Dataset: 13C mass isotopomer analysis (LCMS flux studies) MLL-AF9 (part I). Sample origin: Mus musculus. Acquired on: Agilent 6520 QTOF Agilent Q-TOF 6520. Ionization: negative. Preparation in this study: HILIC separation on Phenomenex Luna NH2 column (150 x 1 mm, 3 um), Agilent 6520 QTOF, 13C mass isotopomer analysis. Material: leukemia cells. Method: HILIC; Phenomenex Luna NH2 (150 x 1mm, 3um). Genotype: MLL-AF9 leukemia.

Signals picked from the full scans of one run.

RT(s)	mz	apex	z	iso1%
1127	563.932	1.5e3	-	-
1127	446.029	1.3e3	-	-
1127	621.879	1.2e3	1	52
1128	158.925	3.4e3	-	-
1128	192.958	3.3e3	-	-
1128	148.863	2.8e3	-	-
1128	408.009	2.3e3	-	-
1128	463.974	1.4e3	-	-
1128	445.025	1.4e3	-	-
1129	594.848	1.4e3	-	-
1129	603.919	1.4e3	-	-
1130	520.916	4.9e3	1	39
1130	402.994	2.3e3	-	-
1130	283.263	1.8e3	-	-
1130	657.831	1.3e3	-	-
1131	271.159	1.9e3	-	-
1132	485.970	3.0e3	-	-
1132	486.974	2.1e3	-	-
1132	652.046	1.9e3	1	41
1132	119.032	1.8e3	-	-
1132	327.029	1.4e3	-	-
1133	347.089	1.7e3	1	37
1136	173.957	1.7e3	-	-
1136	276.048	1.4e3	-	-
1136	471.258	1.3e3	-	-
1137	389.121	1.8e3	-	-
1137	191.020	1.4e3	-	-
1138	112.896	1.9e3	-	-
1139	529.288	2.4e3	1	42
1139	198.955	1.5e3	-	-
1139	502.254	1.4e3	-	-
1139	401.195	1.3e3	-	-
1139	115.076	1.3e3	-	-
1139	474.232	1.2e3	1	40
1140	235.181	1.3e3	-	-
1141	488.271	1.4e3	-	-
1142	388.128	2.3e3	-	-
1142	517.265	1.5e3	-	-
1143	489.273	2.4e3	-	-
1143	382.548	1.8e3	2	36
